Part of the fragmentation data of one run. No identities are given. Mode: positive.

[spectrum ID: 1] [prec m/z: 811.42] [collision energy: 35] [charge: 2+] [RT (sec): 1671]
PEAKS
- 665.78 | 14
- 666.52 | 19
- 680.08 | 72
- 680.93 | 13
- 722.26 | 7
- 723.02 | 15
- 727.69 | 6
- 728.45 | 4
- 736.55 | 100
- 737.42 | 17
- 787.81 | 7
- 788.57 | 14
- 793.11 | 6
- 793.95 | 6
- 994.37 | 5
- 1065.41 | 10
- 1066.40 | 8
- 1164.45 | 19
- 1165.50 | 15
- 1166.49 | 4
- 1221.51 | 8
- 1222.52 | 8

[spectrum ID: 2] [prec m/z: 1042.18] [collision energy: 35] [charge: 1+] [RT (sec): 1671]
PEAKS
- 619.41 | 85
- 684.51 | 24
- 848.20 | 29
- 981.96 | 37
- 1010.55 | 100

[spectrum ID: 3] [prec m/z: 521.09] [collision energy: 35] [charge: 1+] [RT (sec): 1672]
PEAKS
- 345.01 | 100

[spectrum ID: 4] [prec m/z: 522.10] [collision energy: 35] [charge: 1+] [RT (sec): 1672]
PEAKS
- 345.06 | 100
- 346.05 | 90

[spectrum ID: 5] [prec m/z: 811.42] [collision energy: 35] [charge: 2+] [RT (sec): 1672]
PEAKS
- 666.02 | 28
- 666.85 | 7
- 680.05 | 100
- 681.01 | 16
- 722.58 | 26
- 723.45 | 8
- 727.28 | 5
- 728.14 | 9
- 736.25 | 59
- 736.95 | 91
- 788.08 | 22
- 788.89 | 6
- 793.05 | 11
- 793.96 | 6
- 1065.43 | 13
- 1066.46 | 8
- 1164.48 | 26
- 1165.47 | 18
- 1166.46 | 7
- 1221.46 | 16
- 1222.50 | 12
- 1223.46 | 5

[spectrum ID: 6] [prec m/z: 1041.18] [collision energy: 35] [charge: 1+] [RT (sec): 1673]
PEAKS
- 793.22 | 70
- 920.64 | 80
- 1022.07 | 100

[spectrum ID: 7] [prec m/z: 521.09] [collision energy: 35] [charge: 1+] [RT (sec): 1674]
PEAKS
- 345.04 | 100

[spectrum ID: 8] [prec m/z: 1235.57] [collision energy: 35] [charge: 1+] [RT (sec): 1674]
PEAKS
- 889.32 | 27
- 1085.61 | 25
- 1111.55 | 22
- 1129.50 | 100

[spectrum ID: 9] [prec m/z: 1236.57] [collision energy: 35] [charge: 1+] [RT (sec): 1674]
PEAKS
- 893.86 | 92
- 1074.13 | 100

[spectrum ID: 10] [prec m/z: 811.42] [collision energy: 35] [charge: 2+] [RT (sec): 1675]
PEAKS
- 666.07 | 25
- 666.93 | 9
- 679.72 | 48
- 680.34 | 52
- 680.95 | 15
- 722.63 | 30
- 723.44 | 8
- 727.62 | 10
- 736.32 | 76
- 736.95 | 100
- 737.80 | 6
- 787.75 | 7
- 788.37 | 17
- 793.14 | 13
- 994.54 | 6
- 1065.47 | 16
- 1066.47 | 11
- 1164.45 | 31
- 1165.47 | 23
- 1166.42 | 7
- 1221.47 | 15
- 1222.46 | 15

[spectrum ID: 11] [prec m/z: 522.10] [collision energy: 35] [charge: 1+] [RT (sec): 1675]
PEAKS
- 345.05 | 79
- 346.07 | 100

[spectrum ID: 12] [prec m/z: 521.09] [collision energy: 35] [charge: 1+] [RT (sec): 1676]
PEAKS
- 345.01 | 100

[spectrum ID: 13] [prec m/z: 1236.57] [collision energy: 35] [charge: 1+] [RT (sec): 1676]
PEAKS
- 520.50 | 100

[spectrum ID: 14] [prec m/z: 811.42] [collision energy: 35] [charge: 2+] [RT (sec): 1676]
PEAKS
- 308.28 | 6
- 666.03 | 33
- 666.94 | 5
- 680.00 | 88
- 680.89 | 18
- 722.62 | 22
- 728.06 | 7
- 736.24 | 71
- 736.96 | 100
- 788.09 | 17
- 789.04 | 5
- 793.04 | 11
- 793.98 | 10
- 994.41 | 6
- 1065.41 | 14
- 1066.37 | 7
- 1164.44 | 28
- 1165.50 | 23
- 1166.48 | 7
- 1221.47 | 15
- 1222.48 | 13
- 1223.64 | 4

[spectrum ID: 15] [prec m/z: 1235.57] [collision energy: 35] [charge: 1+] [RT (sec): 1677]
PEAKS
- 1139.06 | 63
- 1189.20 | 100

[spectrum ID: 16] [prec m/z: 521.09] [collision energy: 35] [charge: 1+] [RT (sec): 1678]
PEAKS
- 345.06 | 100

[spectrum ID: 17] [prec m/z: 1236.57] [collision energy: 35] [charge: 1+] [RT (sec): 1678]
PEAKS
- 1146.67 | 100

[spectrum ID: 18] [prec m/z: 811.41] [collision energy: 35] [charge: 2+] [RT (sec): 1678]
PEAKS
- 308.26 | 4
- 666.04 | 25
- 666.83 | 6
- 679.71 | 36
- 680.41 | 72
- 722.74 | 25
- 723.49 | 7
- 728.04 | 10
- 736.27 | 47
- 736.94 | 100
- 788.05 | 17
- 788.77 | 7
- 793.17 | 6
- 994.40 | 6
- 1065.35 | 12
- 1066.37 | 9
- 1164.50 | 25
- 1165.46 | 19
- 1166.46 | 6
- 1221.51 | 11
- 1222.50 | 12
- 1223.42 | 5

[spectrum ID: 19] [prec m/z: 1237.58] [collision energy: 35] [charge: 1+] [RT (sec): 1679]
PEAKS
- 563.52 | 100
- 860.22 | 61
- 1075.05 | 87
- 1139.49 | 54
- 1219.62 | 34

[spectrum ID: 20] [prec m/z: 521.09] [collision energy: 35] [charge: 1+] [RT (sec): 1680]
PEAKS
- 345.03 | 100

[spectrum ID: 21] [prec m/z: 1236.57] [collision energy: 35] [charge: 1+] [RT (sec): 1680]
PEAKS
- 988.22 | 12
- 1014.47 | 9
- 1202.06 | 100

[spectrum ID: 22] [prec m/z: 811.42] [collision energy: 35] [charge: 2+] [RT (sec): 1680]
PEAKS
- 666.12 | 31
- 666.98 | 4
- 680.02 | 76
- 680.98 | 12
- 722.53 | 20
- 723.42 | 7
- 727.64 | 7
- 736.49 | 100
- 737.38 | 22
- 788.04 | 17
- 788.92 | 6
- 793.04 | 8
- 793.96 | 4
- 994.34 | 4
- 995.38 | 3
- 1065.33 | 9
- 1066.33 | 7
- 1164.43 | 19
- 1165.48 | 14
- 1166.47 | 6
- 1221.46 | 10
- 1222.47 | 9

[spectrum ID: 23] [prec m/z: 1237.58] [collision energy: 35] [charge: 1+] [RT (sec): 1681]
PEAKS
- 542.25 | 20
- 810.34 | 10
- 1105.38 | 7
- 1151.55 | 21
- 1204.89 | 100

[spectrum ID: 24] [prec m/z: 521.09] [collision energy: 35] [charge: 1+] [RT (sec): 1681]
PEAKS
- 345.12 | 100

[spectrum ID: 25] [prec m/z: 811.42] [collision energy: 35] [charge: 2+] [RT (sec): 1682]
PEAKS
- 308.20 | 4
- 666.11 | 24
- 666.95 | 6
- 680.12 | 80
- 680.95 | 13
- 722.66 | 17
- 723.49 | 5
- 727.56 | 7
- 728.44 | 4
- 736.63 | 100
- 737.49 | 21
- 787.79 | 9
- 788.55 | 14
- 793.04 | 7
- 793.99 | 6
- 1065.36 | 9
- 1066.47 | 7
- 1164.40 | 18
- 1165.47 | 17
- 1166.33 | 5
- 1221.49 | 9
- 1222.50 | 9

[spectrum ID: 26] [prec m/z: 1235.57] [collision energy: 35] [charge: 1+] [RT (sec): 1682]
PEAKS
- 687.49 | 86
- 909.28 | 33
- 997.30 | 19
- 1130.23 | 100
- 1209.76 | 30

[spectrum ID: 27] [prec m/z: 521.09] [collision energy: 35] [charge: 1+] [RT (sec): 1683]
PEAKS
- 345.06 | 100

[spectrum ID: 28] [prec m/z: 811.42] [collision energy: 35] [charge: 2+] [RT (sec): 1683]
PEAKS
- 308.18 | 4
- 666.07 | 36
- 680.10 | 96
- 680.95 | 17
- 722.32 | 12
- 722.97 | 21
- 727.65 | 6
- 728.31 | 5
- 736.22 | 53
- 736.97 | 100
- 738.07 | 4
- 788.06 | 18
- 788.95 | 5
- 793.58 | 6
- 994.32 | 6
- 1065.41 | 9
- 1066.42 | 7
- 1164.49 | 24
- 1165.49 | 19
- 1166.40 | 5
- 1221.36 | 13
- 1222.45 | 12

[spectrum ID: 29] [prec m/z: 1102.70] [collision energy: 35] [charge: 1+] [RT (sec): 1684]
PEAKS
- 339.10 | 5
- 485.30 | 13
- 486.24 | 29
- 487.29 | 5
- 504.23 | 4
- 505.26 | 5
- 514.28 | 4
- 598.37 | 4
- 607.15 | 9
- 608.41 | 9
- 647.23 | 17
- 648.29 | 27
- 665.21 | 65
- 666.26 | 100
- 746.42 | 7
- 834.40 | 4
- 892.35 | 4
- 893.37 | 6
- 971.49 | 10
- 989.47 | 7
- 1044.39 | 23
- 1084.52 | 48

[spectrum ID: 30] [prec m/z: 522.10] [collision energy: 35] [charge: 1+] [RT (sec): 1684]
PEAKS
- 345.08 | 85
- 346.08 | 100

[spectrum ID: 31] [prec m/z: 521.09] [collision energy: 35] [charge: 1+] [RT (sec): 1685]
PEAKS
- 345.05 | 100

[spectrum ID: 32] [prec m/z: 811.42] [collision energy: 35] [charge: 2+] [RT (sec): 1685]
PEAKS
- 308.31 | 3
- 666.21 | 26
- 667.04 | 5
- 680.16 | 70
- 681.03 | 21
- 722.38 | 7
- 723.13 | 22
- 727.88 | 9
- 736.67 | 100
- 737.52 | 24
- 788.38 | 20
- 793.62 | 11
- 994.32 | 5
- 995.32 | 5
- 1065.35 | 7
- 1066.33 | 9
- 1164.49 | 15
- 1165.50 | 21
- 1166.59 | 5
- 1221.52 | 8
- 1222.52 | 11
- 1223.56 | 5

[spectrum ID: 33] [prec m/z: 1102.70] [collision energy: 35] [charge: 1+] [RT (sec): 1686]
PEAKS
- 339.20 | 7
- 485.16 | 26
- 486.21 | 17
- 487.24 | 6
- 504.37 | 6
- 514.30 | 6
- 536.17 | 6
- 607.40 | 13
- 608.45 | 9
- 638.26 | 4
- 647.23 | 25
- 648.21 | 28
- 665.22 | 82
- 666.24 | 100
- 745.41 | 5
- 892.35 | 11
- 893.38 | 7
- 971.40 | 9
- 989.33 | 4
- 1044.33 | 22
- 1083.41 | 3
- 1084.40 | 38

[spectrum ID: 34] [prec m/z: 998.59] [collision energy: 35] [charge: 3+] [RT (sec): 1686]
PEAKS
- 537.26 | 23
- 709.45 | 21
- 867.26 | 42
- 905.59 | 57
- 940.79 | 32
- 960.68 | 17
- 1054.30 | 38
- 1104.97 | 17
- 1109.33 | 32
- 1112.03 | 31
- 1115.03 | 35
- 1174.32 | 34
- 1183.28 | 43
- 1210.09 | 100
- 1228.28 | 41
- 1282.23 | 77
- 1291.62 | 22
- 1300.32 | 20
- 1390.22 | 30
- 1391.22 | 20
- 1498.44 | 48
- 1597.52 | 16

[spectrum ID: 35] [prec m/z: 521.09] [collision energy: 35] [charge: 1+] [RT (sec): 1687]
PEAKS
- 345.07 | 100

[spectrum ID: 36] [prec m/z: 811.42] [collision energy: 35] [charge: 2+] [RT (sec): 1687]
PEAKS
- 665.77 | 16
- 666.50 | 21
- 680.06 | 90
- 680.93 | 21
- 722.37 | 13
- 723.07 | 18
- 727.57 | 9
- 728.47 | 7
- 736.23 | 69
- 736.99 | 100
- 788.05 | 26
- 788.88 | 5
- 793.16 | 12
- 793.88 | 5
- 994.34 | 6
- 1065.41 | 9
- 1066.39 | 10
- 1164.44 | 27
- 1165.41 | 22
- 1166.38 | 7
- 1221.43 | 13
- 1222.44 | 14

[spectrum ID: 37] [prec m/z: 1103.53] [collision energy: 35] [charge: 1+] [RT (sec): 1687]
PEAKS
- 339.14 | 7
- 485.30 | 22
- 486.20 | 23
- 487.14 | 11
- 607.35 | 8
- 608.33 | 18
- 647.20 | 19
- 648.21 | 38
- 649.23 | 6
- 665.20 | 61
- 666.22 | 100
- 667.10 | 7
- 745.72 | 6
- 875.41 | 6
- 892.39 | 9
- 893.45 | 11
- 971.17 | 7
- 989.17 | 7
- 1044.21 | 26
- 1074.28 | 7
- 1084.48 | 49
- 1085.47 | 15

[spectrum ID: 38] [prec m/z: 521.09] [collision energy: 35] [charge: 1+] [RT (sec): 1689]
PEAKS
- 345.06 | 100

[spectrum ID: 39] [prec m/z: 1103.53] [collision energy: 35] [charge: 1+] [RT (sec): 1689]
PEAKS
- 339.06 | 13
- 485.29 | 17
- 486.36 | 21
- 487.45 | 9
- 504.21 | 9
- 607.36 | 8
- 608.26 | 14
- 633.20 | 7
- 647.09 | 16
- 648.26 | 42
- 649.11 | 16
- 665.20 | 67
- 666.25 | 100
- 667.34 | 26
- 875.22 | 8
- 892.14 | 15
- 893.14 | 7
- 971.54 | 7
- 1044.39 | 19
- 1045.30 | 10
- 1084.42 | 32
- 1085.61 | 26

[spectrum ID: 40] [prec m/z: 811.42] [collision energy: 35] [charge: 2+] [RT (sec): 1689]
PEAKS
- 308.17 | 3
- 666.04 | 19
- 680.07 | 61
- 680.91 | 11
- 722.28 | 7
- 723.05 | 10
- 727.33 | 3
- 736.52 | 100
- 737.48 | 20
- 788.03 | 16
- 788.85 | 4
- 793.14 | 8
- 793.90 | 5
- 994.39 | 3
- 995.39 | 3
- 1065.33 | 7
- 1066.37 | 6
- 1164.46 | 18
- 1165.48 | 13
- 1166.49 | 4
- 1221.46 | 9
- 1222.50 | 7

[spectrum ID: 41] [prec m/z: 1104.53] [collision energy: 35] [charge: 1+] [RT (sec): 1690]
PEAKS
- 329.30 | 9
- 339.17 | 11
- 485.18 | 15
- 486.27 | 48
- 506.16 | 9
- 510.68 | 9
- 608.43 | 9
- 648.17 | 47
- 649.26 | 21
- 650.34 | 7
- 665.23 | 38
- 666.25 | 86
- 667.30 | 100
- 668.22 | 27
- 893.47 | 17
- 894.60 | 8
- 972.54 | 12
- 990.76 | 9
- 1029.08 | 9
- 1045.47 | 37
- 1085.48 | 46
- 1086.57 | 32

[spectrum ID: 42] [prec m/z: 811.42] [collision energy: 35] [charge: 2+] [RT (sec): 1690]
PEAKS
- 308.15 | 4
- 666.07 | 22
- 679.75 | 27
- 680.42 | 49
- 722.62 | 20
- 723.42 | 6
- 727.42 | 4
- 728.16 | 5
- 736.61 | 100
- 737.44 | 17
- 788.08 | 15
- 788.93 | 4
- 793.03 | 5
- 793.75 | 4
- 994.49 | 5
- 1065.42 | 8
- 1066.45 | 9
- 1164.43 | 20
- 1165.46 | 17
- 1166.46 | 6
- 1221.48 | 8
- 1222.53 | 10

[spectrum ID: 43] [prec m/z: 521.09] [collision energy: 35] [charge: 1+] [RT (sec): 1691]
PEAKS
- 345.07 | 100

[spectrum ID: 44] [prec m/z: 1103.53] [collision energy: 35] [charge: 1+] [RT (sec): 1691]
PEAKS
- 339.13 | 6
- 485.41 | 13
- 486.28 | 17
- 487.16 | 9
- 505.19 | 7
- 607.33 | 6
- 608.20 | 7
- 647.27 | 17
- 648.24 | 25
- 649.09 | 4
- 665.22 | 39
- 666.22 | 100
- 667.31 | 8
- 892.31 | 9
- 893.48 | 6
- 971.65 | 4
- 989.38 | 4
- 1043.73 | 4
- 1044.40 | 19
- 1045.35 | 4
- 1084.49 | 32
- 1085.59 | 8

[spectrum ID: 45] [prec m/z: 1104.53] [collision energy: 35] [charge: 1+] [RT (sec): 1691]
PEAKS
- 339.15 | 6
- 358.39 | 7
- 372.32 | 6
- 485.30 | 9
- 486.31 | 27
- 487.33 | 30
- 599.95 | 7
- 607.38 | 13
- 608.41 | 12
- 648.37 | 37
- 649.43 | 31
- 665.54 | 42
- 666.35 | 69
- 667.28 | 100
- 668.27 | 14
- 747.39 | 8
- 893.45 | 10
- 972.51 | 13
- 990.57 | 8
- 1045.38 | 43
- 1085.50 | 51
- 1086.63 | 15

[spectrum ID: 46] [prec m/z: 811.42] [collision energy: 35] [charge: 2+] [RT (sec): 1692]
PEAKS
- 308.14 | 6
- 665.99 | 36
- 666.93 | 10
- 679.73 | 47
- 680.42 | 62
- 681.34 | 6
- 722.62 | 31
- 723.40 | 7
- 727.99 | 7
- 736.23 | 77
- 736.97 | 100
- 788.07 | 23
- 793.14 | 17
- 794.07 | 10
- 994.33 | 7
- 1065.41 | 16
- 1066.42 | 9
- 1164.44 | 29
- 1165.44 | 23
- 1166.45 | 6
- 1221.48 | 17
- 1222.49 | 13

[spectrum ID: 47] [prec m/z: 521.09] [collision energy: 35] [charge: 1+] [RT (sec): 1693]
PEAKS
- 345.04 | 100

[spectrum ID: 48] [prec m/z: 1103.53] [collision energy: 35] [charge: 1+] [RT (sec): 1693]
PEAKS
- 339.08 | 7
- 485.20 | 15
- 486.17 | 18
- 487.26 | 8
- 504.19 | 5
- 505.30 | 6
- 607.27 | 11
- 608.28 | 14
- 633.32 | 7
- 647.25 | 16
- 648.30 | 29
- 649.33 | 5
- 665.21 | 59
- 666.23 | 100
- 667.37 | 10
- 745.24 | 7
- 891.91 | 6
- 893.36 | 7
- 971.39 | 9
- 1044.28 | 29
- 1084.52 | 36
- 1085.52 | 9

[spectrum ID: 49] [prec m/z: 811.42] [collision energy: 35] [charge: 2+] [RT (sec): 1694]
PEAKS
- 308.13 | 3
- 666.05 | 24
- 666.81 | 4
- 679.72 | 40
- 680.32 | 37
- 680.98 | 10
- 722.31 | 10
- 723.03 | 15
- 727.76 | 9
- 736.54 | 100
- 737.42 | 17
- 788.08 | 20
- 793.03 | 6
- 793.83 | 6
- 994.32 | 6
- 1065.39 | 10
- 1066.38 | 4
- 1164.47 | 20
- 1165.52 | 13
- 1166.58 | 4
- 1221.42 | 8
- 1222.42 | 8

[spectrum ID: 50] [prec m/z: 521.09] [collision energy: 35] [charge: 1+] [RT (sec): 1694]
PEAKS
- 345.07 | 100

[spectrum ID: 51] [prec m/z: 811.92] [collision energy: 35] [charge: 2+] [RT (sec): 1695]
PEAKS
- 666.18 | 21
- 666.95 | 15
- 679.94 | 25
- 680.54 | 78
- 681.44 | 13
- 722.86 | 22
- 723.58 | 9
- 728.59 | 7
- 736.77 | 100
- 737.41 | 56
- 788.22 | 9
- 788.92 | 16
- 793.70 | 10
- 1065.33 | 6
- 1066.40 | 10
- 1067.40 | 6
- 1164.54 | 11
- 1165.51 | 26
- 1166.47 | 14
- 1221.46 | 5
- 1222.46 | 11
- 1223.50 | 7

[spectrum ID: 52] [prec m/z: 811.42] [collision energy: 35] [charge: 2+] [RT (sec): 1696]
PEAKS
- 308.11 | 4
- 666.16 | 26
- 679.74 | 38
- 680.52 | 42
- 722.61 | 21
- 723.39 | 3
- 727.74 | 6
- 728.60 | 4
- 736.57 | 100
- 737.45 | 20
- 788.13 | 15
- 793.50 | 9
- 994.39 | 5
- 1065.43 | 9
- 1066.49 | 7
- 1164.44 | 20
- 1165.50 | 14
- 1166.43 | 3
- 1221.47 | 11
- 1222.53 | 9

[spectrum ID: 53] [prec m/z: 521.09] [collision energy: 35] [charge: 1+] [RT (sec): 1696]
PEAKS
- 345.04 | 100

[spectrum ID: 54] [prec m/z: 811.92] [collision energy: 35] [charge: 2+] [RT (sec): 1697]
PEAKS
- 666.16 | 27
- 666.88 | 16
- 671.66 | 4
- 680.20 | 83
- 680.93 | 55
- 723.00 | 37
- 728.48 | 10
- 736.69 | 100
- 737.38 | 92
- 788.58 | 38
- 793.59 | 11
- 794.49 | 9
- 995.37 | 5
- 1065.43 | 7
- 1066.43 | 12
- 1067.47 | 8
- 1164.51 | 12
- 1165.47 | 31
- 1166.45 | 18
- 1221.56 | 7
- 1222.43 | 16
- 1223.52 | 10

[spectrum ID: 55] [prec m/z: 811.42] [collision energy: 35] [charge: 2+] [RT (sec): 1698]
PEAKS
- 308.32 | 4
- 666.05 | 25
- 666.94 | 5
- 680.06 | 73
- 680.90 | 9
- 722.55 | 20
- 727.75 | 7
- 728.50 | 3
- 736.55 | 100
- 737.42 | 16
- 788.05 | 16
- 789.06 | 4
- 793.51 | 7
- 994.43 | 5
- 995.45 | 4
- 1065.40 | 11
- 1066.40 | 6
- 1164.46 | 22
- 1165.46 | 15
- 1166.48 | 4
- 1221.44 | 12
- 1222.50 | 10

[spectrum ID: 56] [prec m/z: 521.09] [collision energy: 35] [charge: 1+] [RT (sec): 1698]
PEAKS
- 345.02 | 100

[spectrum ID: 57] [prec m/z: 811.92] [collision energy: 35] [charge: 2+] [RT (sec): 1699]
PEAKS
- 666.14 | 20
- 666.92 | 14
- 680.16 | 50
- 680.79 | 39
- 681.48 | 10
- 722.71 | 14
- 723.47 | 13
- 728.14 | 9
- 736.42 | 26
- 737.08 | 100
- 737.92 | 19
- 788.24 | 10
- 788.95 | 13
- 793.46 | 7
- 1066.38 | 9
- 1067.45 | 7
- 1164.47 | 11
- 1165.48 | 22
- 1166.45 | 13
- 1221.48 | 6
- 1222.46 | 11
- 1223.47 | 7

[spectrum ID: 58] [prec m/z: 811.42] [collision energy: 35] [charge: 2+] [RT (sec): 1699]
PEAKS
- 666.11 | 24
- 666.96 | 4
- 680.05 | 69
- 681.01 | 13
- 722.35 | 9
- 722.97 | 14
- 727.61 | 7
- 728.41 | 5
- 736.60 | 100
- 737.42 | 15
- 788.13 | 18
- 789.03 | 3
- 793.49 | 8
- 994.38 | 4
- 995.45 | 4
- 1065.44 | 8
- 1066.45 | 8
- 1164.49 | 18
- 1165.46 | 16
- 1166.50 | 6
- 1221.50 | 10
- 1222.51 | 8

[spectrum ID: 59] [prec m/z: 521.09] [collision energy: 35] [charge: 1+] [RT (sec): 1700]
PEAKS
- 345.00 | 100
- 359.12 | 4

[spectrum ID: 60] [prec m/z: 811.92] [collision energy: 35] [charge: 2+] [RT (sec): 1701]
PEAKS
- 666.44 | 40
- 680.16 | 85
- 680.94 | 45
- 722.81 | 19
- 723.50 | 12
- 727.66 | 4
- 728.50 | 6
- 736.68 | 100
- 737.48 | 65
- 788.51 | 24
- 789.33 | 4
- 793.91 | 18
- 995.39 | 6
- 1065.34 | 7
- 1066.43 | 14
- 1067.47 | 6
- 1164.41 | 12
- 1165.40 | 24
- 1166.43 | 15
- 1221.63 | 6
- 1222.53 | 15
- 1223.50 | 10

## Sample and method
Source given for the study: Spinacia oleracea
Instrument: LTQ-FT (Thermo Fisher Scientific)
Run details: tissue: leaf; organism: Spinacia oleracea; treatment: normal film; cultivar: Wasesaradaakari
